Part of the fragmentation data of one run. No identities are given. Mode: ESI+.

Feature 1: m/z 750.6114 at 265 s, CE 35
50-100%: 86.0963; 217.1547; 705.5504
15-50%: 143.8990; 149.8723; 152.9495; 158.0331; 179.8512; 284.2547; 287.7937; 303.0834; 359.7601; 461.4113; 489.4093; 575.5551; 606.4830; 702.4191; 703.2963

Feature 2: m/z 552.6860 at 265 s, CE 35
50-100%: 89.0596; 133.0859
15-50%: 140.0410; 147.9251; 188.9674; 242.7919; 244.2136; 341.7576; 439.7975; 468.3870; 535.4579

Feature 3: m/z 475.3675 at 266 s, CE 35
50-100%: 475.3687
4-15%: 71.9998; 101.0319; 164.8625; 323.3280; 329.3794; 358.3767; 359.3622

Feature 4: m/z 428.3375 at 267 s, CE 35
50-100%: 89.0597; 96.0828; 103.0386; 133.0855; 312.0336; 377.6507

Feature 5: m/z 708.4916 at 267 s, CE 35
50-100%: 495.2698; 708.4987
15-50%: 89.0603; 133.0867; 227.2025; 439.2059; 551.3344; 607.3949; 663.4587
4-15%: 90.8811; 93.0640; 336.7597

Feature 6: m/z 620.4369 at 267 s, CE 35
50-100%: 620.4405
15-50%: 89.0595; 133.0857; 233.1897; 277.2164; 334.2427; 352.2526; 602.4830; 603.4111
4-15%: 76.9937; 157.8550; 216.9463; 227.2009; 241.8704; 286.3400; 291.0894; 321.2419

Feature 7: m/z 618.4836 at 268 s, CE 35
50-100%: 618.4838
15-50%: 600.4717
0-4%: 89.0596; 89.9894; 117.0424

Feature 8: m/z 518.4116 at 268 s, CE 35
50-100%: 340.3002
15-50%: 130.0649

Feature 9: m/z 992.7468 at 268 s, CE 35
50-100%: 110.1313; 136.0203; 158.0098; 169.0013; 171.8630; 181.1915; 202.1778; 433.5040; 460.7105; 528.6440; 586.7228; 674.5910; 943.1634

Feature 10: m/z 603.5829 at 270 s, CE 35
50-100%: 603.5826
0-4%: 81.0972; 89.0594; 91.9167; 229.2825; 299.6989; 367.3051; 533.5034; 585.4804

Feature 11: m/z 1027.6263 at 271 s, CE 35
50-100%: 1027.6238
4-15%: 252.1463; 364.2607; 376.2993; 548.9128; 625.2928; 849.3337; 910.5793; 942.5731; 943.4768; 956.5908; 990.8208
0-4%: 100.0178; 174.8204; 224.1973

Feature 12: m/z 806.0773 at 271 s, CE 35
50-100%: 89.0596; 124.1149; 133.0856; 157.9696; 184.0045; 214.9530; 370.1419; 390.6818; 599.2205; 664.2399; 788.5575
15-50%: 90.0629; 91.9915; 96.9686; 108.8712

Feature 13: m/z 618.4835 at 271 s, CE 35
50-100%: 618.4841
15-50%: 600.4725
0-4%: 110.0199; 115.9884; 146.8449; 182.9296; 295.2559; 418.7035

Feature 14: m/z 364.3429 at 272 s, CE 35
50-100%: 130.0651
0-4%: 243.9869; 248.9204; 329.3444

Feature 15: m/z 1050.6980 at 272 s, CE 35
50-100%: 144.9335; 147.8922; 159.0915; 226.1924; 254.8329; 285.7394; 300.1327; 941.2464; 977.6425; 1011.3180
15-50%: 103.8728; 105.1269; 114.8556; 130.9206; 141.8156

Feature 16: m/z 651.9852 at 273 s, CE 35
50-100%: 89.0596
15-50%: 80.0004; 87.0439; 95.1254; 133.0860; 177.1120; 294.8806; 439.8062

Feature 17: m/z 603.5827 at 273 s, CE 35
50-100%: 603.5827
4-15%: 89.0595; 178.8739; 254.0629; 277.1678; 318.0162; 334.7966; 378.0369
0-4%: 107.8720

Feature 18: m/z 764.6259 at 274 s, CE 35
50-100%: 86.0962; 720.5695
15-50%: 86.0988; 183.9414; 200.1107; 231.1699; 232.1740; 244.0527; 245.1854; 246.1885; 256.8738; 407.0504; 462.4152; 607.4901; 692.5758; 732.0414; 734.7050
4-15%: 87.0997; 124.1560; 148.0395; 243.3004; 246.3044

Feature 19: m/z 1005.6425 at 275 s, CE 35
50-100%: 159.0915; 451.3659; 465.3857; 596.3103; 748.3181; 879.4240; 977.6480; 1005.6385
15-50%: 120.0808; 136.0756; 161.2046; 193.9360; 213.0818; 220.7766; 239.1501; 269.0095; 307.1336; 457.4111; 464.2072; 538.2468; 742.6516; 944.0557

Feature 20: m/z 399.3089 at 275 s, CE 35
50-100%: 399.3087
15-50%: 71.0855
4-15%: 83.9164; 161.1407; 188.2005; 296.2944; 312.3190; 344.7528

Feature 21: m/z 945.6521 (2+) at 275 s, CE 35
50-100%: 173.4599
15-50%: 543.1646; 662.2338; 1843.9475
4-15%: 196.8303; 211.0135; 367.2945; 531.0202; 751.4730

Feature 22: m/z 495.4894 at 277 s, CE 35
50-100%: 495.4893
15-50%: 79.9426; 86.0963; 89.0595; 124.9523; 132.0090; 280.8408; 313.3207; 334.2213; 410.1447; 440.3232

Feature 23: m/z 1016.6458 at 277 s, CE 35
50-100%: 135.9619; 135.9828; 143.9354; 196.8463; 222.1686; 227.1234; 319.9061; 957.9338; 997.8517

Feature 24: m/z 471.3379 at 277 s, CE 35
50-100%: 471.3372
4-15%: 73.9435; 89.0597; 130.0650; 133.0858; 141.0892; 156.0809; 166.1715; 260.0945; 261.1023; 279.9329; 286.0805; 317.1742; 338.2874; 354.2799; 446.8840

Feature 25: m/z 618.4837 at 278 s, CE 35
50-100%: 618.4844
4-15%: 600.4727
0-4%: 84.0462; 86.9066; 151.0152; 155.8778

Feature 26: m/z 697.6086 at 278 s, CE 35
50-100%: 293.2112; 311.2218
15-50%: 211.1330; 360.3256
4-15%: 83.9266; 89.0598; 99.9031; 109.8670; 136.0059; 140.9960; 193.1228; 199.1256; 216.9390; 244.9922; 250.0875; 284.2805; 355.9229; 592.4937

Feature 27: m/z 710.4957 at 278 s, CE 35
50-100%: 86.0967; 89.0601; 133.0867; 177.1133; 613.6064
15-50%: 87.0444; 231.1711; 282.0363

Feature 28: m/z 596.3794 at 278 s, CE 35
50-100%: 89.0596; 133.0859; 176.1792; 223.1198; 251.2007; 269.2115; 324.3382; 329.9034
15-50%: 89.9629

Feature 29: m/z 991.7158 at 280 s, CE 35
50-100%: 558.3244; 991.7166
15-50%: 331.8647; 540.3170; 629.0036; 986.0618

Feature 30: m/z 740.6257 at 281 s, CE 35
50-100%: 89.0598; 103.0520; 107.0774; 133.0858; 138.0516; 145.0179; 145.9141; 151.8848; 210.1242; 254.3024; 278.1028; 305.2164; 346.3867; 410.0691; 575.5502; 643.4330

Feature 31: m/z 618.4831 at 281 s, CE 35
50-100%: 618.4840
4-15%: 600.4736
0-4%: 154.9535; 167.9001

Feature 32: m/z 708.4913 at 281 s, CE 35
50-100%: 89.0601; 663.4594; 708.4985
15-50%: 133.0869; 157.9670; 177.1134; 227.2021; 239.9072; 272.1918; 277.2179; 277.9492; 326.0266; 383.1431; 417.1143; 439.2076; 447.0214; 492.0119; 495.2702; 515.6730; 551.3321; 607.3957; 702.3073

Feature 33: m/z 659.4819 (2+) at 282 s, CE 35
50-100%: 184.0731
15-50%: 133.0859; 147.3587; 173.4555; 173.4651; 661.5313
4-15%: 147.3276; 147.3396; 147.3482; 147.3675; 147.3776; 147.3875; 152.6769; 158.7365; 177.1120; 190.2351; 226.5697; 288.1012; 356.1134; 365.0940; 661.6492; 804.2852

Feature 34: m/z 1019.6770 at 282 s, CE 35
50-100%: 582.2922
15-50%: 120.0807; 207.1125; 318.1426; 564.2819
4-15%: 103.8919; 133.0392; 141.8662; 166.9050; 173.1136; 229.8675; 265.8753; 290.8889; 342.1355; 389.2181; 428.1753; 925.4036

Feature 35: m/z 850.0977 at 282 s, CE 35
50-100%: 89.0596; 121.8708; 133.0859; 163.0839; 212.7752; 248.8011; 446.9627; 454.0297

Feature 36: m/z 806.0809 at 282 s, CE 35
50-100%: 89.0596; 133.0858; 395.3162; 498.8169; 535.3091; 595.3525
15-50%: 102.9467; 104.0889; 112.0456; 144.9611; 435.7555

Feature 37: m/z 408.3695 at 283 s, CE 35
50-100%: 80.9477; 89.0595; 127.9858; 140.0847; 195.1229; 196.1264; 228.0293
15-50%: 75.0501; 183.8260; 273.0388

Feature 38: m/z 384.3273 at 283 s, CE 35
50-100%: 384.3273
4-15%: 66.9030; 71.0855; 89.0598; 103.0388; 117.0908; 139.0862; 139.1335; 175.1328; 237.0600
0-4%: 96.9384

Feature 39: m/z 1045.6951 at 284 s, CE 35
50-100%: 582.2924
15-50%: 120.0806; 564.2810; 596.3056; 665.6696
4-15%: 110.0534; 112.9609; 132.9868; 136.1352; 207.1127; 264.8243; 318.1447; 334.8039; 342.8668; 367.2378; 446.4393; 635.4426; 997.2604

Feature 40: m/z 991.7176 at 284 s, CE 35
50-100%: 558.3244; 991.7180
15-50%: 101.0248; 105.0447; 114.9626; 216.7661; 271.1501; 305.8520; 385.3923

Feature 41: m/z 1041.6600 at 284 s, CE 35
50-100%: 1041.6547
4-15%: 648.4691; 894.5900
0-4%: 132.9918; 214.9003; 246.7909; 308.1741; 323.8681; 351.3009; 352.1618; 455.1884; 457.2079; 547.4086; 733.5253; 745.3506; 749.5165; 751.4985; 795.5228; 848.5850; 970.6047; 997.6308; 1023.6481

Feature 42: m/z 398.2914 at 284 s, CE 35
50-100%: 71.0855; 76.9252; 295.3051; 299.1315; 300.8526

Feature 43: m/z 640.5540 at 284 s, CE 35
50-100%: 89.0596; 133.0858; 623.5104
15-50%: 104.0776; 123.8840; 263.0956; 316.2247; 371.2293; 476.7528; 533.1937; 556.3685

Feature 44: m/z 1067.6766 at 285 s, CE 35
50-100%: 1067.6758
4-15%: 674.4860; 920.6086
0-4%: 128.0111; 143.8532; 200.7979; 261.9283; 307.8203; 398.1713; 437.2176; 552.5787; 573.4193; 660.4730; 753.0827; 759.5422; 775.5374; 803.5281; 821.5405; 830.5739; 874.6047; 1023.6562; 1049.6611

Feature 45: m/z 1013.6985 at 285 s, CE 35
50-100%: 1013.6978
4-15%: 969.6718
0-4%: 104.9451; 116.9704; 215.8980; 244.7608; 245.9147; 329.9677; 530.1459; 575.9656; 581.8632; 918.2388; 925.6424

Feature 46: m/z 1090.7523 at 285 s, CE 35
50-100%: 582.2922
15-50%: 120.0806; 318.1455; 389.2197; 564.2836; 596.3086
4-15%: 137.0147; 207.1129; 208.1073; 210.7948; 238.2917; 311.3430; 341.3749; 1017.6773

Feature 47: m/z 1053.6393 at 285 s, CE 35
50-100%: 1053.6404
4-15%: 722.4507; 823.5112; 869.5163; 936.5970; 982.6011
0-4%: 105.0506; 117.0697; 117.0735; 124.1250; 147.8576; 188.1299; 209.1143; 261.9491; 268.1140; 312.1652; 351.1321; 559.3868; 676.4456

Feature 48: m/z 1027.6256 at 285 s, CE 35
50-100%: 1027.6238
4-15%: 797.4963; 843.5004; 910.5797; 956.5838
0-4%: 104.1172; 115.8492; 124.9943; 130.9006; 163.9008; 196.2083; 237.8961; 393.8444; 430.6625; 455.7912; 490.3359; 533.3698; 642.5395; 650.4295; 696.4332; 936.6105; 1001.6271

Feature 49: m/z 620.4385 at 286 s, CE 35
50-100%: 620.4420
4-15%: 89.0596; 121.0646; 133.0858; 165.0912; 227.2002; 233.1903; 277.2151; 602.4858; 603.4107
0-4%: 87.0437; 111.9603; 177.1124; 392.2742; 438.6672; 569.9130; 584.1249

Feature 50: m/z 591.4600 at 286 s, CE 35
50-100%: 591.4589
15-50%: 309.2045; 531.3453
4-15%: 93.0564; 183.7971; 187.0578; 261.2361; 335.2188; 431.7447; 475.5699

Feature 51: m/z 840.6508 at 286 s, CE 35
50-100%: 100.0423; 140.1382; 158.0654; 198.1244; 227.2009; 311.9602; 368.2257; 738.2548

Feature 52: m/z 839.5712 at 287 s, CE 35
50-100%: 839.5695
4-15%: 197.8851; 236.1227; 260.1933
0-4%: 99.9073; 106.8479; 121.1447; 121.8390; 122.1138; 132.0963; 150.8384; 155.8307; 156.1048; 289.8810

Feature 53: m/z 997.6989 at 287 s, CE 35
50-100%: 997.7014
4-15%: 163.1605; 182.9040; 297.1357; 306.7196; 550.0348; 808.1365; 854.2379; 885.3829
0-4%: 120.0568; 152.8747; 161.9428; 188.1409

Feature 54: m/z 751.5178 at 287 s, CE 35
50-100%: 751.5201
0-4%: 85.1016; 86.0963; 87.0998; 108.0468; 162.9419; 171.8350; 182.9482; 226.8810; 245.1853; 248.2178; 281.2025; 308.0785; 500.1020; 508.6747; 666.4627; 691.4512; 696.3867

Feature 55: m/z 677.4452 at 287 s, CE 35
50-100%: 677.4444
4-15%: 83.9020; 193.0184; 290.2877; 297.1669; 609.4673
0-4%: 352.7046

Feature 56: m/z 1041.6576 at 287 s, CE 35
50-100%: 1041.6542
4-15%: 894.5917
0-4%: 226.8920; 302.0706; 352.6511; 398.1692; 479.1625; 598.2830; 634.4587; 648.4709; 710.4440; 745.3548; 749.5174; 781.5101; 795.5217; 843.5043; 848.5857; 876.5823; 956.5850; 970.6069; 997.6185; 1023.6486

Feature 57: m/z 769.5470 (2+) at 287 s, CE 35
50-100%: 133.0857; 173.4644
15-50%: 147.3427; 147.3517; 147.3617; 147.3721; 147.3806; 155.0988; 173.4552; 177.1122; 201.5565; 341.3414; 360.7294; 403.1871; 437.0862; 480.2059; 678.8753; 769.5467; 1169.8438; 1440.9100; 1536.9547
4-15%: 156.9500

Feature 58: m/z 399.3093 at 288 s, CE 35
50-100%: 399.3087
0-4%: 84.8901; 137.1647; 141.0770; 296.2943; 318.8456; 347.3961

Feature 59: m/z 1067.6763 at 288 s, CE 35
50-100%: 1067.6749
4-15%: 920.6080
0-4%: 129.9153; 315.9203; 389.6954; 431.8172; 463.5267; 603.5449; 674.4849; 745.3549; 772.7477; 821.5385; 874.6036; 876.5760; 1049.6655

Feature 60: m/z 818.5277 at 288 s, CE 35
50-100%: 818.5295
4-15%: 89.0595; 133.0859; 153.0950; 250.8763; 279.0832; 544.0009; 548.7216; 580.0769

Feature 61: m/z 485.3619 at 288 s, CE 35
50-100%: 89.0595; 101.0510; 133.0861; 462.7887
15-50%: 70.8763; 71.0853; 99.9767; 302.3279

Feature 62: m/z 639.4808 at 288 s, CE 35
50-100%: 639.4810
0-4%: 89.0595; 329.2423

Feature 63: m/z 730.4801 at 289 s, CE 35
50-100%: 730.4824
15-50%: 89.0602; 133.0864
4-15%: 87.0442; 96.0778; 222.8687; 241.2181; 244.8637; 356.7241; 569.1976; 577.0196; 617.4740; 638.7181; 663.6455

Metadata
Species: Homo sapiens
Instrument: Obitrap ID-X Tribrid
Sample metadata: method: reversed-phase C18, positive ESI, lipidomics; decomposition stage: Skeletonised; material: tibial bone; time: 834 days post-mortem; clinical group: deceased body donor
Title: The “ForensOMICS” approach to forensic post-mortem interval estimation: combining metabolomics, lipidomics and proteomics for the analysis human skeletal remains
